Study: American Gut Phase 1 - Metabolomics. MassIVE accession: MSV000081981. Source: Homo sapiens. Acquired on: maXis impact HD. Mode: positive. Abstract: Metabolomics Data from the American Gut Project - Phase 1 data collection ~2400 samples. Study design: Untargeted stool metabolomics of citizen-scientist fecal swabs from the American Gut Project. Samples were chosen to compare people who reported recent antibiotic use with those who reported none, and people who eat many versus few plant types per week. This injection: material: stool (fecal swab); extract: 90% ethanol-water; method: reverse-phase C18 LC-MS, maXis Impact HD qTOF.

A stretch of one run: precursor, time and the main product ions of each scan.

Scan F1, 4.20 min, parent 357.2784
86.0960 (Intensität 8)
133.0962 (Intensität 10)
147.1171 (Intensität 9)
153.0914 (Intensität 9)
161.1273 (Intensität 15)
187.1375 (Intensität 11)
209.1305 (Intensität 15)
215.1768 (Intensität 18)
243.2066 (Intensität 10)
247.1745 (Intensität 11)
261.1861 (Intensität 11)
339.2609 (Intensität 9)
355.2223 (Intensität 21)
357.2755 (Intensität 100)

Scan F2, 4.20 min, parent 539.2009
159.0869 (Intensität 9)
170.0578 (Intensität 15)
171.0629 (Intensität 6)
187.0859 (Intensität 100)
263.1017 (Intensität 26)
266.1836 (Intensität 6)
291.1687 (Intensität 7)
317.1222 (Intensität 6)
377.2128 (Intensität 6)
463.1941 (Intensität 14)
481.2608 (Intensität 6)
536.3432 (Intensität 11)
537.6458 (Intensität 7)
539.2043 (Intensität 11)

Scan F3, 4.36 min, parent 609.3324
148.0729 (Intensität 36)
166.0841 (Intensität 91)
168.0994 (Intensität 25)
180.1015 (Intensität 39)
275.1735 (Intensität 32)
287.1395 (Intensität 20)
291.1684 (Intensität 83)
293.1845 (Intensität 100)
294.1871 (Intensität 21)
301.1529 (Intensität 21)
303.1684 (Intensität 64)
305.1524 (Intensität 35)
607.3131 (Intensität 90)
609.3328 (Intensität 64)

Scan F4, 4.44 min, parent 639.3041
177.1131 (Intensität 12)
273.1535 (Intensität 9)
283.1436 (Intensität 9)
300.1413 (Intensität 13)
301.1568 (Intensität 57)
328.1395 (Intensität 8)
329.1476 (Intensität 15)
401.1788 (Intensität 9)
429.1653 (Intensität 47)
430.1641 (Intensität 9)
431.1860 (Intensität 29)
432.1866 (Intensität 11)
516.2336 (Intensität 38)
639.3027 (Intensität 100)

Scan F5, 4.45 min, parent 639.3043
180.0465 (Intensität 11)
180.1017 (Intensität 11)
188.0973 (Intensität 10)
257.1234 (Intensität 11)
301.1534 (Intensität 63)
302.1625 (Intensität 14)
303.1687 (Intensität 14)
328.1401 (Intensität 12)
371.1598 (Intensität 11)
429.1643 (Intensität 27)
430.1559 (Intensität 13)
431.1829 (Intensität 32)
516.2375 (Intensität 29)
639.3022 (Intensität 100)

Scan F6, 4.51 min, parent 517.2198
103.0752 (Intensität 7)
131.0702 (Intensität 7)
142.9382 (Intensität 100)
183.0949 (Intensität 6)
275.2000 (Intensität 6)
356.8769 (Intensität 6)
397.2709 (Intensität 11)
419.2492 (Intensität 8)
448.2971 (Intensität 7)
498.2964 (Intensität 6)
503.2891 (Intensität 7)
503.3284 (Intensität 12)
515.2912 (Intensität 9)
517.2198 (Intensität 59)

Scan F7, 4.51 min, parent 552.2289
189.1622 (Intensität 14)
285.1133 (Intensität 14)
295.1201 (Intensität 13)
302.1543 (Intensität 13)
357.2692 (Intensität 14)
395.2244 (Intensität 90)
413.2384 (Intensität 95)
431.2417 (Intensität 28)
493.1956 (Intensität 29)
511.2047 (Intensität 40)
529.2156 (Intensität 100)
530.2099 (Intensität 22)
547.2193 (Intensität 16)
548.2260 (Intensität 17)

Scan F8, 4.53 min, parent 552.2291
139.0775 (Intensität 9)
228.1767 (Intensität 7)
289.1601 (Intensität 7)
395.2234 (Intensität 30)
413.2360 (Intensität 35)
414.2411 (Intensität 8)
431.2422 (Intensität 8)
449.2602 (Intensität 10)
493.1945 (Intensität 28)
511.1984 (Intensität 18)
512.2074 (Intensität 10)
529.2146 (Intensität 100)
530.2194 (Intensität 45)
547.2200 (Intensität 16)

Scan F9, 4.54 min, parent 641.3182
133.0832 (Intensität 17)
243.1159 (Intensität 12)
288.1512 (Intensität 12)
301.1552 (Intensität 55)
328.1383 (Intensität 12)
329.1480 (Intensität 11)
381.1318 (Intensität 12)
401.1850 (Intensität 12)
429.1671 (Intensität 20)
431.1840 (Intensität 25)
516.2332 (Intensität 76)
517.2332 (Intensität 36)
639.3069 (Intensität 61)
641.3221 (Intensität 100)

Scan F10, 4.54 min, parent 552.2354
121.1013 (Intensität 10)
135.1144 (Intensität 12)
205.0929 (Intensität 11)
321.9703 (Intensität 10)
395.2225 (Intensität 28)
413.2329 (Intensität 34)
414.2497 (Intensität 15)
431.2477 (Intensität 17)
493.1885 (Intensität 28)
511.2115 (Intensität 42)
512.2048 (Intensität 25)
529.2130 (Intensität 100)
530.2017 (Intensität 27)
544.2211 (Intensität 13)

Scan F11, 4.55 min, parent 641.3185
228.1255 (Intensität 14)
257.1225 (Intensität 11)
301.1533 (Intensität 65)
302.1540 (Intensität 37)
329.0018 (Intensität 11)
397.2703 (Intensität 15)
400.1139 (Intensität 11)
401.1725 (Intensität 16)
429.1619 (Intensität 26)
431.1782 (Intensität 55)
516.2327 (Intensität 100)
517.2373 (Intensität 41)
639.3071 (Intensität 71)
641.3223 (Intensität 99)

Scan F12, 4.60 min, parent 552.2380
177.1110 (Intensität 9)
393.2101 (Intensität 11)
395.2305 (Intensität 22)
413.2420 (Intensität 16)
414.2374 (Intensität 9)
493.1905 (Intensität 12)
494.2007 (Intensität 8)
511.1914 (Intensität 17)
512.2217 (Intensität 11)
529.1390 (Intensität 7)
529.2136 (Intensität 100)
530.2112 (Intensität 13)
531.2208 (Intensität 9)
547.2290 (Intensität 13)

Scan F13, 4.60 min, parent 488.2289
124.0761 (Intensität 10)
157.0900 (Intensität 8)
215.1763 (Intensität 10)
230.1293 (Intensität 7)
247.1857 (Intensität 7)
321.2505 (Intensität 9)
327.1453 (Intensität 7)
357.2773 (Intensität 100)
367.1640 (Intensität 7)
392.2645 (Intensität 6)
440.4917 (Intensität 6)
467.2221 (Intensität 6)
475.0366 (Intensität 6)
488.2276 (Intensität 13)

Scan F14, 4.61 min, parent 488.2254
85.0638 (Intensität 5)
146.8161 (Intensität 5)
207.1367 (Intensität 5)
223.1750 (Intensität 5)
339.2610 (Intensität 6)
357.2760 (Intensität 100)
358.2757 (Intensität 15)
381.8676 (Intensität 5)
392.3139 (Intensität 11)
421.2014 (Intensität 7)
466.2233 (Intensität 5)
467.1944 (Intensität 9)
472.2774 (Intensität 5)
488.2305 (Intensität 26)

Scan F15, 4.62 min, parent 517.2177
129.0679 (Intensität 5)
142.9366 (Intensität 100)
227.1191 (Intensität 6)
249.0237 (Intensität 6)
303.1373 (Intensität 7)
372.1943 (Intensität 5)
385.2081 (Intensität 7)
475.1261 (Intensität 5)
497.3600 (Intensität 8)
499.1919 (Intensität 7)
499.3115 (Intensität 7)
514.7636 (Intensität 6)
515.3073 (Intensität 7)
517.2172 (Intensität 63)

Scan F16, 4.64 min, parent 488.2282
83.0835 (Intensität 10)
263.1981 (Intensität 10)
313.1228 (Intensität 12)
345.1114 (Intensität 12)
357.2775 (Intensität 100)
358.2888 (Intensität 10)
359.2837 (Intensität 10)
375.2921 (Intensität 10)
392.3108 (Intensität 22)
421.1938 (Intensität 12)
429.2077 (Intensität 10)
467.7054 (Intensität 12)
468.7221 (Intensität 10)
488.2278 (Intensität 31)

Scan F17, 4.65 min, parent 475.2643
89.0581 (Intensität 17)
99.0591 (Intensität 9)
149.1321 (Intensität 10)
181.1231 (Intensität 11)
268.0984 (Intensität 13)
297.2217 (Intensität 9)
341.1735 (Intensität 29)
344.6977 (Intensität 12)
357.2794 (Intensität 25)
379.3093 (Intensität 10)
439.2938 (Intensität 12)
459.2781 (Intensität 31)
464.7099 (Intensität 9)
475.2642 (Intensität 100)

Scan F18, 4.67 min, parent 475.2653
210.0562 (Intensität 3)
265.1164 (Intensität 3)
268.9242 (Intensität 3)
285.0922 (Intensität 4)
341.1704 (Intensität 21)
342.1772 (Intensität 3)
356.6635 (Intensität 3)
357.2868 (Intensität 7)
417.6765 (Intensität 3)
459.2765 (Intensität 12)
460.2830 (Intensität 8)
460.8845 (Intensität 4)
473.2205 (Intensität 5)
475.2637 (Intensität 100)

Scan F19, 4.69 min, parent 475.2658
133.0850 (Intensität 15)
161.1352 (Intensität 11)
183.1080 (Intensität 9)
219.0100 (Intensität 9)
249.1024 (Intensität 9)
297.1198 (Intensität 10)
315.0224 (Intensität 8)
341.1702 (Intensität 46)
353.1795 (Intensität 9)
353.7153 (Intensität 10)
369.1488 (Intensität 8)
457.2801 (Intensität 8)
459.2862 (Intensität 29)
475.2708 (Intensität 100)

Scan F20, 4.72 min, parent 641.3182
89.0588 (Intensität 16)
111.0717 (Intensität 11)
124.0796 (Intensität 13)
301.1536 (Intensität 88)
302.1576 (Intensität 17)
343.8140 (Intensität 11)
371.1554 (Intensität 14)
429.1657 (Intensität 25)
431.1781 (Intensität 32)
516.2346 (Intensität 100)
517.2344 (Intensität 36)
518.2402 (Intensität 12)
639.3024 (Intensität 31)
641.3168 (Intensität 93)

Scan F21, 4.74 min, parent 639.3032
176.1105 (Intensität 13)
259.1458 (Intensität 14)
301.1539 (Intensität 86)
302.1549 (Intensität 39)
329.1487 (Intensität 22)
414.1684 (Intensität 15)
429.1690 (Intensität 51)
430.1674 (Intensität 23)
431.1860 (Intensität 18)
516.2351 (Intensität 69)
517.2286 (Intensität 19)
636.3278 (Intensität 14)
637.2883 (Intensität 36)
639.3038 (Intensität 100)

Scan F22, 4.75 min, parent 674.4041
89.0588 (Intensität 12)
102.0661 (Intensität 11)
124.0788 (Intensität 20)
133.0856 (Intensität 29)
146.0915 (Intensität 18)
229.8086 (Intensität 12)
314.8754 (Intensität 11)
323.8463 (Intensität 11)
337.1133 (Intensität 13)
398.0851 (Intensität 11)
469.6826 (Intensität 11)
515.3068 (Intensität 12)
656.3929 (Intensität 22)
674.4087 (Intensität 100)

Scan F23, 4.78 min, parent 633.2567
89.0578 (Intensität 27)
124.0758 (Intensität 11)
133.0825 (Intensität 14)
166.0973 (Intensität 8)
174.0931 (Intensität 12)
253.1012 (Intensität 9)
255.1168 (Intensität 14)
273.1158 (Intensität 11)
284.8830 (Intensität 9)
286.1237 (Intensität 11)
299.1396 (Intensität 39)
300.1431 (Intensität 14)
301.1516 (Intensität 23)
633.2584 (Intensität 100)

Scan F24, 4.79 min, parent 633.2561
89.0572 (Intensität 14)
133.0834 (Intensität 17)
146.0933 (Intensität 31)
254.1039 (Intensität 13)
257.1299 (Intensität 13)
271.1739 (Intensität 13)
299.1337 (Intensität 65)
300.1466 (Intensität 20)
301.1531 (Intensität 19)
309.1176 (Intensität 13)
327.1313 (Intensität 13)
427.1490 (Intensität 18)
551.6990 (Intensität 14)
633.2569 (Intensität 100)

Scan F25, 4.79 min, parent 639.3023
89.0583 (Intensität 14)
257.1268 (Intensität 14)
283.1395 (Intensität 11)
301.1522 (Intensität 80)
303.1537 (Intensität 11)
328.1401 (Intensität 11)
329.1472 (Intensität 24)
413.1669 (Intensität 26)
429.1635 (Intensität 31)
431.1712 (Intensität 17)
516.2331 (Intensität 25)
517.2371 (Intensität 12)
637.2855 (Intensität 41)
639.3000 (Intensität 100)

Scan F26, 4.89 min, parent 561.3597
119.0125 (Intensität 10)
133.0840 (Intensität 41)
175.0979 (Intensität 12)
187.1017 (Intensität 10)
243.1536 (Intensität 14)
254.1016 (Intensität 10)
352.1824 (Intensität 10)
364.1670 (Intensität 10)
429.3155 (Intensität 12)
497.1351 (Intensität 10)
547.3437 (Intensität 31)
556.9651 (Intensität 11)
559.8015 (Intensität 11)
561.3569 (Intensität 100)

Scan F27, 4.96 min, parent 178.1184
76.9249 (Intensität 7)
91.0530 (Intensität 5)
119.0473 (Intensität 15)
138.0572 (Intensität 8)
178.1217 (Intensität 100)

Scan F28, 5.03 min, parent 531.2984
82.9904 (Intensität 8)
173.0773 (Intensität 10)
177.0161 (Intensität 7)
194.0045 (Intensität 8)
253.1272 (Intensität 9)
288.1219 (Intensität 8)
342.1490 (Intensität 8)
349.1916 (Intensität 9)
409.1584 (Intensität 8)
437.0190 (Intensität 8)
469.1685 (Intensität 7)
493.2916 (Intensität 7)
529.0322 (Intensität 11)
531.2938 (Intensität 100)

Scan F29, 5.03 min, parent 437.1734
129.0181 (Intensität 70)
133.0967 (Intensität 62)
175.1509 (Intensität 57)
251.0714 (Intensität 71)
264.0250 (Intensität 55)
289.1464 (Intensität 57)
317.1604 (Intensität 55)
355.1178 (Intensität 91)
372.2683 (Intensität 61)
373.1347 (Intensität 87)
409.1624 (Intensität 87)
412.1238 (Intensität 100)
414.1532 (Intensität 100)
430.1395 (Intensität 79)

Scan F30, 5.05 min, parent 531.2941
89.0586 (Intensität 5)
102.0651 (Intensität 8)
119.0835 (Intensität 5)
141.0543 (Intensität 6)
258.9835 (Intensität 5)
277.0384 (Intensität 6)
309.2022 (Intensität 5)
341.0963 (Intensität 5)
397.1607 (Intensität 5)
480.3362 (Intensität 5)
496.7444 (Intensität 5)
511.2560 (Intensität 6)
514.1845 (Intensität 6)
531.2965 (Intensität 100)
